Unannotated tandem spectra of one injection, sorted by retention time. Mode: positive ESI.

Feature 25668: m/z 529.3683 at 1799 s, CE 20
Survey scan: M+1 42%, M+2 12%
[
	Peak: 43.0538 / 71.73
	Peak: 133.0838 / 91.31
	Peak: 147.1098 / 78.27
	Peak: 208.1062 / 19.57
	Peak: 231.0531 / 19.57
	Peak: 241.1914 / 19.57
	Peak: 246.7542 / 19.57
	Peak: 250.7353 / 19.57
	Peak: 257.0285 / 19.57
	Peak: 339.8278 / 100.00
	Peak: 345.8010 / 65.23
	Peak: 363.8812 / 19.57
	Peak: 386.8818 / 19.57
	Peak: 403.2279 / 50.00
	Peak: 437.8458 / 41.31
	Peak: 442.8607 / 19.57
	Peak: 485.3450 / 39.14
	Peak: 487.4317 / 26.10
]

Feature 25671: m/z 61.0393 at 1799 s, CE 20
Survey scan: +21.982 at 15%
[
	Peak: 50.0235 / 100.00
]

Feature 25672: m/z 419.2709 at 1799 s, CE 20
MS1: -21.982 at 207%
[
	Peak: 86.9148 / 10.47
	Peak: 145.8602 / 10.47
	Peak: 194.8824 / 10.47
	Peak: 219.1993 / 10.47
	Peak: 223.1707 / 10.47
	Peak: 229.0697 / 10.47
	Peak: 241.1397 / 44.19
	Peak: 291.2828 / 10.47
	Peak: 293.8773 / 38.38
	Peak: 316.7750 / 10.47
	Peak: 336.6593 / 10.47
	Peak: 401.2206 / 10.47
	Peak: 413.6950 / 10.47
	Peak: 419.2724 / 100.00
]

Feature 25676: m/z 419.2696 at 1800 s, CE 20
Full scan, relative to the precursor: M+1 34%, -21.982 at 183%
[
	Peak: 116.0533 / 11.11
	Peak: 121.9735 / 11.11
	Peak: 188.7743 / 12.35
	Peak: 233.8544 / 11.11
	Peak: 256.1096 / 11.11
	Peak: 310.2740 / 11.11
	Peak: 314.0785 / 11.11
	Peak: 338.3427 / 11.11
	Peak: 342.0330 / 11.11
	Peak: 367.8435 / 11.11
	Peak: 376.2715 / 11.11
	Peak: 413.6790 / 11.11
	Peak: 419.2682 / 100.00
]

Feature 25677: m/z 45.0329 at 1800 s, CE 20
[
	Peak: 41.4386 / 100.00
]

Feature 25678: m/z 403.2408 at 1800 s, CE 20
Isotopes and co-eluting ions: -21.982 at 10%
[
	Peak: 69.9916 / 6.29
	Peak: 71.9593 / 6.29
	Peak: 99.1324 / 6.29
	Peak: 121.8486 / 6.29
	Peak: 127.9610 / 6.29
	Peak: 205.1241 / 6.29
	Peak: 235.0122 / 26.56
	Peak: 235.8737 / 26.56
	Peak: 256.8421 / 6.29
	Peak: 278.9009 / 6.29
	Peak: 298.7172 / 6.29
	Peak: 403.2394 / 100.00
]

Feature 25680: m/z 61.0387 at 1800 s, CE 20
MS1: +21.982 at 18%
[
	Peak: 41.0268 / 100.00
	Peak: 54.7606 / 100.00
]

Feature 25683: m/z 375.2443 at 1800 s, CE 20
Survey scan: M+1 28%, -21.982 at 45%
[
	Peak: 43.0537 / 24.71
	Peak: 43.9837 / 3.59
	Peak: 69.0977 / 3.59
	Peak: 130.9042 / 3.59
	Peak: 132.9024 / 7.17
	Peak: 137.8748 / 3.59
	Peak: 157.0614 / 15.93
	Peak: 179.8387 / 3.59
	Peak: 225.8129 / 3.59
	Peak: 274.2302 / 7.97
	Peak: 337.9120 / 3.59
	Peak: 356.3710 / 3.59
	Peak: 359.3681 / 3.59
	Peak: 360.9311 / 3.59
	Peak: 375.2458 / 100.00
]

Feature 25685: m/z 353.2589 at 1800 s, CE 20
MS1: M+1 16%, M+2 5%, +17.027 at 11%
[
	Peak: 43.0650 / 13.84
	Peak: 45.0332 / 100.00
	Peak: 56.9630 / 63.09
	Peak: 58.9155 / 13.84
	Peak: 61.0381 / 95.36
	Peak: 70.9879 / 13.84
	Peak: 74.0650 / 13.84
	Peak: 97.9559 / 13.84
	Peak: 183.8956 / 13.84
	Peak: 189.9444 / 13.84
	Peak: 203.0674 / 81.54
	Peak: 222.9333 / 56.93
	Peak: 225.1284 / 13.84
	Peak: 234.0234 / 39.99
	Peak: 242.9912 / 13.84
	Peak: 244.7904 / 13.84
	Peak: 247.2928 / 13.84
	Peak: 288.0941 / 13.84
	Peak: 294.0092 / 13.84
	Peak: 315.8191 / 13.84
	Peak: 344.2049 / 13.84
]

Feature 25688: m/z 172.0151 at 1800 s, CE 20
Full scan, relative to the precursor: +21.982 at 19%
[
	Peak: 43.2198 / 100.00
	Peak: 47.4290 / 100.00
	Peak: 72.1407 / 100.00
	Peak: 75.7217 / 100.00
	Peak: 80.7452 / 100.00
	Peak: 81.3536 / 100.00
	Peak: 103.5209 / 100.00
	Peak: 110.8952 / 100.00
	Peak: 123.6316 / 100.00
	Peak: 126.5992 / 100.00
	Peak: 149.6525 / 100.00
	Peak: 150.8296 / 100.00
	Peak: 169.4585 / 100.00
]

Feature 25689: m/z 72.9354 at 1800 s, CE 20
[
	Peak: 55.9457 / 100.00
	Peak: 62.0542 / 45.00
	Peak: 64.9321 / 45.00
	Peak: 70.7577 / 45.00
]

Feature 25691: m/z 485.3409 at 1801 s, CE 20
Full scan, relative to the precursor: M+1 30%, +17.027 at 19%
[
	Peak: 52.9944 / 15.00
	Peak: 71.0849 / 73.34
	Peak: 80.8808 / 15.00
	Peak: 85.8863 / 15.00
	Peak: 92.0027 / 15.00
	Peak: 113.1275 / 15.00
	Peak: 121.0691 / 15.00
	Peak: 130.9600 / 15.00
	Peak: 133.1014 / 98.34
	Peak: 142.0397 / 15.00
	Peak: 176.2066 / 15.00
	Peak: 177.1086 / 48.34
	Peak: 185.1125 / 70.02
	Peak: 239.1472 / 51.66
	Peak: 254.2191 / 15.00
	Peak: 263.8667 / 56.69
	Peak: 291.2270 / 93.31
	Peak: 291.2398 / 89.99
	Peak: 315.1773 / 50.00
	Peak: 328.1545 / 15.00
	Peak: 346.8961 / 48.34
	Peak: 347.8040 / 64.99
	Peak: 348.1354 / 61.67
	Peak: 351.2069 / 66.65
	Peak: 352.2528 / 15.00
	Peak: 359.2018 / 100.00
	Peak: 378.4086 / 15.00
	Peak: 407.3198 / 15.00
	Peak: 436.9669 / 60.01
]

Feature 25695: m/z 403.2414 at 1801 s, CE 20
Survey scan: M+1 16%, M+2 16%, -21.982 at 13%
[
	Peak: 116.8385 / 14.51
	Peak: 132.8427 / 14.51
	Peak: 163.8769 / 100.00
	Peak: 189.7755 / 14.51
	Peak: 232.2780 / 14.51
	Peak: 233.1915 / 14.51
	Peak: 233.8088 / 14.51
	Peak: 294.1008 / 14.51
	Peak: 313.3603 / 14.51
	Peak: 322.1688 / 14.51
	Peak: 403.2444 / 64.50
]

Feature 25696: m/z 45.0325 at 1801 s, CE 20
[
	Peak: 43.2529 / 100.00
]

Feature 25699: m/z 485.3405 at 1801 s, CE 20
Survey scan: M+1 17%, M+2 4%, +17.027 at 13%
[
	Peak: 43.0618 / 91.65
	Peak: 51.9606 / 15.00
	Peak: 57.0676 / 100.00
	Peak: 70.8834 / 15.00
	Peak: 177.1103 / 26.66
	Peak: 203.8295 / 15.00
	Peak: 224.9163 / 15.00
	Peak: 238.1644 / 15.00
	Peak: 243.2559 / 15.00
	Peak: 250.2775 / 15.00
	Peak: 252.1010 / 15.00
	Peak: 253.1380 / 54.98
	Peak: 271.1518 / 53.32
	Peak: 289.7826 / 15.00
	Peak: 290.1653 / 15.00
	Peak: 304.2125 / 53.32
	Peak: 306.0362 / 15.00
	Peak: 311.8177 / 48.34
	Peak: 315.1777 / 51.66
	Peak: 325.9771 / 15.00
	Peak: 327.2383 / 15.00
	Peak: 359.2042 / 68.31
	Peak: 387.1477 / 15.00
	Peak: 388.3300 / 15.00
	Peak: 425.4586 / 15.00
	Peak: 448.2684 / 15.00
	Peak: 459.1891 / 15.00
]

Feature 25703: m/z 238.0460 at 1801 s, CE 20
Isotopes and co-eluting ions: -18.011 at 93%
[
	Peak: 45.0335 / 100.00
	Peak: 108.1418 / 5.14
	Peak: 158.1945 / 5.14
	Peak: 171.1548 / 5.14
	Peak: 201.9215 / 24.00
]

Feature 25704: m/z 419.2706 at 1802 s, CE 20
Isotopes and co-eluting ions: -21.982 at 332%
[
	Peak: 61.0384 / 73.68
	Peak: 83.0203 / 53.96
	Peak: 110.0642 / 11.84
	Peak: 112.1433 / 11.84
	Peak: 140.1467 / 11.84
	Peak: 219.8024 / 11.84
	Peak: 223.8544 / 11.84
	Peak: 242.2519 / 11.84
	Peak: 261.0176 / 11.84
	Peak: 339.9410 / 36.84
	Peak: 344.9641 / 51.32
	Peak: 356.1574 / 11.84
	Peak: 359.2103 / 59.23
	Peak: 396.4496 / 11.84
	Peak: 400.4466 / 11.84
	Peak: 410.0396 / 11.84
	Peak: 419.2703 / 100.00
]

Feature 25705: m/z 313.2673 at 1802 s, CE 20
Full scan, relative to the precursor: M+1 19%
[
	Peak: 71.0860 / 100.00
	Peak: 91.9499 / 21.42
	Peak: 100.1348 / 21.42
	Peak: 126.0339 / 21.42
	Peak: 158.9714 / 33.33
	Peak: 181.8043 / 21.42
	Peak: 218.9411 / 21.42
	Peak: 304.3667 / 21.42
]

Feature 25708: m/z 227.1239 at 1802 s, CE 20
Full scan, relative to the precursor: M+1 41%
[
	Peak: 66.8894 / 17.65
	Peak: 72.9009 / 17.65
	Peak: 91.0497 / 100.00
	Peak: 127.9752 / 17.65
	Peak: 162.8942 / 17.65
	Peak: 179.8935 / 17.65
	Peak: 192.0100 / 17.65
	Peak: 207.0171 / 17.65
]

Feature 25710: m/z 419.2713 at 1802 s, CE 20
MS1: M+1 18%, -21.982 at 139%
[
	Peak: 143.1809 / 10.85
	Peak: 156.0981 / 10.85
	Peak: 162.1889 / 10.85
	Peak: 216.0899 / 10.85
	Peak: 284.2680 / 42.16
	Peak: 286.2829 / 10.85
	Peak: 287.1558 / 10.85
	Peak: 331.0764 / 10.85
	Peak: 331.9922 / 10.85
	Peak: 333.2376 / 13.26
	Peak: 368.7364 / 10.85
	Peak: 397.2324 / 10.85
	Peak: 419.2747 / 100.00
]

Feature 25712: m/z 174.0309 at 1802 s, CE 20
[
	Peak: 111.0028 / 37.50
	Peak: 123.8414 / 37.50
	Peak: 130.9746 / 100.00
	Peak: 171.0623 / 37.50
]

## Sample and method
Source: Homo sapiens
Instrument: Bruker TIMS tof MS
Material: urine
Extract: untreated raw urine
Run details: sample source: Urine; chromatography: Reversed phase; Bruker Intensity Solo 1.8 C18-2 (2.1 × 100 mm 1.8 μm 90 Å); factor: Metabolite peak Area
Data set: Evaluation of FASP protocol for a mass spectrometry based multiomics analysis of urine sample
